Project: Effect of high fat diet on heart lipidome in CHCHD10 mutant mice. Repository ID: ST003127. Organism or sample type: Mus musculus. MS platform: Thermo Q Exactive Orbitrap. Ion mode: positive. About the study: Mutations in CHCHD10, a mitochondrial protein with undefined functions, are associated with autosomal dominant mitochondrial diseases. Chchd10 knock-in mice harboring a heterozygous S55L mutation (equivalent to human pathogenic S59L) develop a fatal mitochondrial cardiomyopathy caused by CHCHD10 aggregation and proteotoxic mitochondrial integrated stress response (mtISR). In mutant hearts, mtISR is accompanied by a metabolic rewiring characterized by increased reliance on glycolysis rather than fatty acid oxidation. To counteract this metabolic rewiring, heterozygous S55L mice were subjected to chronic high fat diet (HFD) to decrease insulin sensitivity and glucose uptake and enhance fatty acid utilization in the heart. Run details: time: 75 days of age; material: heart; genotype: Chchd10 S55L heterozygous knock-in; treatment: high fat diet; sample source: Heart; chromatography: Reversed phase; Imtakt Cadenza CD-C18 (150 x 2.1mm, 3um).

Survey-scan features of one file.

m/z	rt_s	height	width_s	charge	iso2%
438.321	232	3.5e5	11	1	-
370.295	234	2.0e6	10	1	-
372.318	234	7.2e5	159	-	-
531.393	237	1.0e6	12	-	-
304.299	237	4.2e5	7	-	-
429.266	238	1.2e6	10	-	-
517.378	238	8.6e5	10	1	-
493.282	238	6.0e5	7	-	-
471.300	239	9.7e5	10	-	-
412.263	239	5.7e5	10	-	-
372.231	239	5.1e5	4	-	-
468.229	240	5.7e5	6	-	-
368.278	242	4.8e5	10	-	-
474.311	242	4.5e5	11	-	-
532.397	242	4.2e5	12	-	-
416.336	242	3.5e5	5	-	-
414.320	247	5.5e6	15	1	-
392.254	248	1.7e6	9	1	2
493.374	248	1.1e6	10	1	5
396.310	249	1.2e6	9	1	3
583.254	255	1.9e6	9	1	7
570.282	258	2.3e6	10	1	6
592.264	258	3.6e5	10	1	-
385.273	258	2.9e5	11	1	-
478.321	259	1.7e6	11	1	6
566.323	259	3.4e5	12	1	10
370.295	262	1.6e6	10	1	2
542.323	264	8.0e5	8	1	6
643.284	266	3.2e6	10	1	7
603.292	266	2.6e6	8	1	6
464.336	266	1.2e6	10	1	6
638.329	266	1.2e6	8	1	9
665.266	266	8.0e5	10	1	6
280.263	267	1.2e6	8	1	2
298.273	267	8.8e5	8	1	-
659.255	267	7.3e5	8	1	15
437.373	268	5.1e5	8	1	3
546.282	270	3.3e5	8	1	-
337.273	273	1.0e6	9	1	3
597.303	273	5.3e5	9	1	7
619.285	273	3.6e5	10	1	-
490.352	278	3.2e5	9	1	7
468.308	281	4.3e5	9	1	5
372.310	282	4.6e6	10	1	3
468.368	283	4.9e5	9	1	-
518.324	284	1.7e6	11	1	6
288.253	285	3.6e6	9	1	2
310.235	285	1.1e6	9	1	2
396.310	287	9.9e5	11	1	3
466.352	290	5.7e5	16	1	-
565.270	295	3.9e5	13	1	-
337.273	298	1.7e6	7	1	-
509.287	298	5.1e5	10	1	-
531.269	298	4.5e5	8	1	-
472.341	298	4.0e5	9	1	-
494.323	299	1.6e6	11	1	-
468.308	300	2.9e6	9	1	6
623.317	300	7.8e5	8	1	-
1157.652	300	5.9e5	6	1	-
550.327	300	5.4e5	6	-	-
675.299	300	4.5e5	8	1	-
645.301	300	4.4e5	8	1	-
658.308	300	3.7e5	8	1	-
460.363	300	3.0e5	11	-	-
1135.670	301	1.4e6	6	1	22
363.288	301	1.2e6	8	1	-
710.278	301	4.8e5	9	1	-
652.292	301	4.7e5	9	1	-
446.325	301	2.8e5	8	1	-
398.326	302	4.3e6	8	1	-
422.325	302	2.7e6	9	1	4
572.297	307	4.3e5	9	1	-
756.545	308	3.0e5	8	-	-
371.162	308	2.8e5	7	1	-
332.330	310	7.6e5	8	1	-
491.276	311	4.4e5	8	1	-
509.286	312	5.8e5	8	-	-
340.320	312	4.4e5	9	-	-
531.269	312	3.0e5	8	-	-
1111.669	313	3.4e6	6	1	22
606.294	313	3.1e6	8	1	10
564.248	313	2.0e6	8	1	-
675.406	313	6.8e5	7	-	-
712.520	313	6.5e5	8	1	-
1135.668	313	5.9e5	3	-	-
1133.651	313	5.0e5	6	-	-
1069.623	314	3.9e6	6	1	23
385.273	314	3.7e6	8	1	-
1051.576	314	2.8e6	7	1	20
1091.604	314	2.1e6	6	1	-
1109.651	314	1.1e6	7	1	-
1073.558	314	9.1e5	7	1	-
1107.574	314	5.1e5	6	-	-
1113.585	314	4.7e5	7	1	-
1115.602	314	4.7e5	5	1	-
473.266	314	3.4e5	9	-	-
699.445	314	3.0e5	6	-	-
550.328	314	2.8e5	10	-	-
634.308	314	2.8e5	6	-	-
596.333	315	2.6e6	8	1	-
570.256	315	9.4e5	10	1	-
651.298	315	6.1e5	8	-	-
628.293	315	3.8e5	12	-	-
668.493	317	5.6e5	7	1	-
496.329	317	4.0e5	9	-	-
586.228	317	3.0e5	7	-	-
363.288	320	7.5e5	7	-	-
1086.655	320	6.6e5	9	-	-
486.379	320	5.8e5	10	-	-
624.466	320	5.8e5	7	-	-
516.306	320	5.2e5	14	-	-
1061.652	321	4.4e6	6	1	-
1063.668	321	4.2e6	8	1	22
604.290	321	7.7e5	8	-	-
1077.626	321	6.7e5	7	-	-
651.408	321	6.3e5	8	-	-
1013.655	321	5.2e5	5	-	-
1089.586	321	5.0e5	8	-	-
386.325	321	3.4e5	6	-	-
502.327	322	1.3e6	8	1	-
610.309	322	8.2e5	7	1	-
492.367	322	6.6e5	10	1	-
961.683	322	4.0e5	5	-	-
643.272	322	3.0e5	7	-	-
1045.623	324	2.4e6	8	1	20
1089.684	324	1.7e6	6	1	-
1067.604	324	1.6e6	9	1	-
1085.652	324	1.1e6	9	-	-
399.250	324	9.4e5	7	-	-
512.334	324	7.1e5	8	-	-
444.369	324	5.2e5	7	-	-
580.439	324	5.1e5	6	-	-
1112.672	324	4.9e5	5	-	-
610.349	325	3.4e6	8	1	10
592.336	325	2.1e6	8	1	-
1021.623	325	1.6e6	6	1	-
1043.605	325	1.2e6	6	1	-
361.273	326	3.3e6	8	1	-
540.249	326	1.0e6	6	1	-
608.310	326	1.0e6	8	1	-
366.336	326	5.8e5	6	-	-
544.295	326	5.4e5	6	-	-
1028.579	326	5.4e5	6	-	-
1049.557	326	4.4e5	6	1	-
1065.588	326	3.5e5	12	-	-
389.304	326	3.1e5	7	-	-
524.274	327	5.5e6	7	1	-
554.287	327	4.1e6	8	1	-
572.334	327	2.0e6	7	1	-
1003.576	327	9.3e5	6	1	-
546.256	327	8.6e5	8	1	-
452.276	327	7.6e5	8	1	-
1025.558	327	4.7e5	5	-	-
326.377	328	7.5e5	8	-	-
576.268	328	6.4e5	7	-	-
300.289	331	4.2e6	7	1	-
902.815	331	9.2e5	18	1	-
876.799	331	8.3e5	14	1	-
874.783	331	8.1e5	13	1	-
904.829	331	7.3e5	14	1	-
900.799	331	6.4e5	14	1	-
810.599	331	4.0e5	5	-	-
850.782	331	3.9e5	12	1	-
848.768	331	3.7e5	11	-	-
556.295	331	3.6e5	10	-	-
639.343	331	2.8e5	6	-	-
512.394	332	2.8e5	8	-	-
500.274	333	3.2e6	8	1	-
303.231	333	2.9e6	7	1	-
337.273	333	2.8e6	7	1	-
627.298	333	7.1e5	11	-	-
604.290	333	5.2e5	9	-	-
516.249	333	4.8e5	7	-	-
1041.588	333	3.9e5	7	-	-
651.408	333	3.4e5	8	-	-
979.576	333	3.3e5	8	1	-
430.352	333	2.9e5	14	-	-
766.529	333	2.8e5	11	-	-
1039.670	334	5.8e6	6	1	17
1061.651	334	1.9e6	7	1	-
997.623	334	1.1e6	7	1	-
502.327	334	1.0e6	7	1	-
1019.605	334	7.5e5	7	1	-
862.555	334	5.4e5	7	1	-
573.302	334	4.6e5	8	-	-
539.313	334	4.0e5	6	-	-
675.445	334	3.0e5	7	-	-
528.308	335	3.3e6	7	1	-
586.349	335	3.0e6	8	1	8
470.384	335	2.0e6	7	1	-
548.334	335	8.4e5	7	1	-
598.348	335	4.2e5	6	-	-
313.273	335	3.8e5	7	-	-
955.576	335	3.2e5	5	-	-
508.339	336	6.4e5	7	-	-
550.288	336	4.5e5	8	-	-
662.279	336	3.8e5	12	1	-
343.224	336	3.4e5	11	-	-
482.323	338	2.4e6	8	1	-
530.286	338	1.7e6	7	1	-
450.357	338	1.6e6	8	1	-
678.476	338	2.9e5	8	-	-
482.405	339	3.4e5	33	-	-
474.358	339	3.4e5	11	1	-
284.331	340	2.3e6	9	1	-
385.177	340	3.5e5	13	1	-
584.310	341	1.0e6	8	1	8
581.308	341	6.3e5	8	1	-
599.318	341	4.7e5	8	1	-
621.301	341	3.0e5	7	-	-
298.346	342	1.3e6	7	1	-
608.310	342	1.2e6	8	1	-
562.350	343	4.9e6	7	1	7
592.336	343	2.8e6	8	1	9
339.289	345	3.1e6	8	1	3
596.370	345	1.8e6	7	1	7
533.284	345	1.1e6	8	1	-
511.303	345	8.7e5	8	1	-
522.256	345	6.3e5	8	1	-
493.292	345	3.1e5	8	1	-
664.429	345	2.8e5	6	-	-
556.302	346	4.5e5	7	1	-
494.383	346	3.8e5	11	1	-
645.332	346	3.5e5	9	1	-
800.572	346	3.3e5	7	1	-
506.287	346	3.2e5	7	1	-
496.400	346	2.9e5	7	1	-
485.287	348	3.1e6	7	1	5
467.276	348	2.9e6	7	1	5
313.273	348	2.6e6	7	1	2
507.269	348	2.5e6	7	1	4
449.266	348	1.3e6	7	1	5
508.339	348	1.2e6	8	1	6
529.251	348	7.8e5	8	1	-
515.384	348	5.8e5	8	1	-
523.242	348	3.1e5	7	1	-
302.305	349	2.6e6	8	1	2
284.294	349	5.6e5	8	1	-
756.546	349	4.7e5	7	1	-
504.308	352	9.0e5	8	1	7
712.520	352	6.3e5	8	1	12
550.290	353	1.7e6	7	1	6
387.289	353	4.9e5	7	1	-
572.272	353	4.6e5	8	1	-
566.264	353	2.8e5	7	1	-
504.344	354	5.0e5	7	-	-
412.341	354	4.2e5	8	1	-
668.493	355	9.7e5	7	1	8
342.336	355	7.3e5	8	1	-
476.373	355	4.5e5	8	1	-
518.321	356	3.5e6	7	1	-
270.315	356	1.8e6	8	1	-
534.295	356	1.1e6	7	-	-
776.572	358	3.6e5	8	1	12
450.357	359	3.1e6	8	1	4
621.333	359	2.9e5	8	1	-
624.467	360	8.2e5	7	1	11
256.299	360	7.6e5	8	1	-
732.545	360	4.9e5	10	1	-
316.284	361	1.6e6	8	1	-
594.352	361	9.7e5	9	1	16
338.266	361	5.9e5	7	1	-
506.360	361	3.6e5	10	1	-
368.352	362	1.7e6	8	1	-
556.303	362	3.4e5	7	1	-
360.362	362	3.2e5	8	1	-
610.327	362	3.1e5	8	1	-
580.441	364	8.2e5	7	1	-
438.357	364	2.9e5	8	1	-
551.380	365	1.7e6	7	1	-
531.404	365	1.1e6	8	-	-
688.519	365	9.0e5	8	1	-
612.323	365	7.9e5	7	1	-
629.314	365	7.7e5	5	-	-
567.354	365	7.0e5	5	-	-
414.357	365	3.5e5	13	-	-
504.343	366	8.8e5	21	1	-
642.310	366	3.0e5	4	-	-
1043.701	367	4.0e6	5	1	23
1065.683	367	2.0e6	6	1	29
786.598	367	3.2e5	8	-	-
399.357	367	3.1e5	8	-	-
462.297	368	1.6e6	8	1	-
1055.641	368	1.1e6	6	1	-
644.494	368	9.4e5	9	1	-
454.292	368	9.1e5	9	-	-
580.360	368	7.3e5	10	-	-
536.415	368	6.2e5	7	-	-
765.986	369	1.7e6	6	2	-
1098.630	369	1.1e6	7	-	-
778.994	369	1.1e6	7	2	-
1029.626	371	3.2e6	7	1	37
1014.153	371	2.0e6	5	-	-
515.312	371	1.8e6	7	2	-
1018.633	371	1.1e6	5	-	-
1026.658	371	7.9e5	5	2	-
627.407	371	7.4e5	7	-	-
496.046	371	2.9e5	5	-	-
478.328	372	2.8e6	9	1	-
530.323	372	2.2e6	7	1	-
586.308	372	1.8e6	9	1	-
603.298	372	1.1e6	12	-	-
939.698	372	1.1e6	7	-	-
600.466	373	1.3e6	7	1	-
580.292	373	1.0e6	10	-	-
965.714	373	8.4e5	7	-	-
651.444	373	6.7e5	10	-	-
619.272	373	3.6e5	9	-	-
638.278	374	6.3e5	7	-	-
659.249	374	4.6e5	7	-	-
594.375	375	6.2e5	9	-	-
674.439	375	4.0e5	9	-	-
1046.712	376	5.3e6	7	1	17
1023.722	376	7.4e5	6	-	-
1062.684	376	6.8e5	5	-	-
660.466	376	4.3e5	6	-	-
1079.771	378	3.6e6	7	1	19
1056.782	378	1.4e6	6	-	-
527.385	378	1.1e6	9	-	-
566.348	378	9.3e5	8	-	-
1049.735	378	8.8e5	7	-	-
550.350	378	6.5e5	7	-	-
636.357	378	6.3e5	9	1	-
613.351	378	5.9e5	8	-	-
1008.698	378	4.7e5	5	-	-
489.358	378	4.1e5	6	-	-
1015.741	378	4.0e5	10	-	-
1072.727	379	3.6e6	7	1	18
1076.759	379	1.0e6	6	1	90
619.367	379	6.4e5	9	-	-
684.504	379	6.0e5	9	-	-
1088.701	379	5.1e5	5	-	-
671.337	379	2.8e5	6	-	-
1043.701	380	3.1e6	7	1	23
556.441	380	1.5e6	8	-	-
1065.682	380	1.3e6	6	1	13
346.333	380	8.8e5	9	-	-
286.310	380	7.1e5	12	1	-
1069.716	380	6.3e5	5	1	-
570.456	380	5.5e5	71	-	-
482.405	380	5.3e5	73	-	-
586.326	380	5.0e5	7	-	-
612.323	380	5.0e5	9	-	-
1030.681	380	4.6e5	8	1	-
606.306	380	3.0e5	5	-	-
1091.700	380	2.7e5	5	-	-
448.363	380	2.7e5	5	-	-
982.683	381	1.2e6	7	1	-
1004.664	381	1.2e6	6	1	-
339.289	381	5.6e5	9	-	-
438.378	381	4.5e5	67	-	-
971.605	381	3.9e5	8	-	-
1019.603	381	3.7e5	7	-	-
702.535	381	2.9e5	26	-	-
677.460	381	2.8e5	7	-	-
997.621	382	1.1e6	6	1	17
975.640	382	8.5e5	7	-	-
485.304	382	5.9e5	7	1	-
629.315	382	4.1e5	10	-	-
463.130	382	3.9e5	7	1	-
1026.647	382	3.9e5	6	1	-
371.101	382	3.8e5	6	-	-
355.241	382	3.7e5	8	-	-
480.157	382	3.4e5	7	-	-
445.120	382	3.1e5	7	-	-
874.784	382	3.0e5	27	-	-
949.622	382	2.8e5	5	-	-
476.274	383	5.6e6	8	1	4
907.577	383	1.2e6	7	1	-
436.281	383	1.1e6	9	1	-
313.273	383	1.0e6	9	1	-
929.558	383	7.1e5	6	1	-
507.285	383	6.3e5	8	1	-
621.332	383	5.2e5	12	-	-
667.374	383	3.8e5	7	1	-
951.540	383	3.8e5	5	1	-
341.304	383	2.8e5	7	-	-
496.398	385	4.1e6	12	1	6
512.415	385	1.4e6	9	1	-
498.256	385	1.3e6	8	1	-
492.248	385	7.8e5	8	1	-
472.401	385	7.0e5	7	1	-
414.357	385	4.3e5	7	-	-
558.318	385	4.2e5	7	1	-
514.230	385	3.1e5	7	-	-
372.289	386	3.8e5	7	1	-
686.503	386	3.1e5	8	1	-
392.313	387	8.7e5	11	1	-
415.388	387	7.7e5	9	1	-
940.636	388	9.6e5	6	1	-
408.287	388	6.8e5	9	1	-
962.618	388	4.6e5	8	1	-
638.438	388	3.1e5	8	1	-
564.365	389	2.2e6	9	1	6
531.315	389	1.7e6	9	1	-
666.433	389	7.5e5	8	1	-
542.321	389	3.5e5	13	1	-
354.336	389	2.9e5	9	-	-
973.696	390	4.7e6	6	1	14
538.349	390	2.8e6	8	1	-
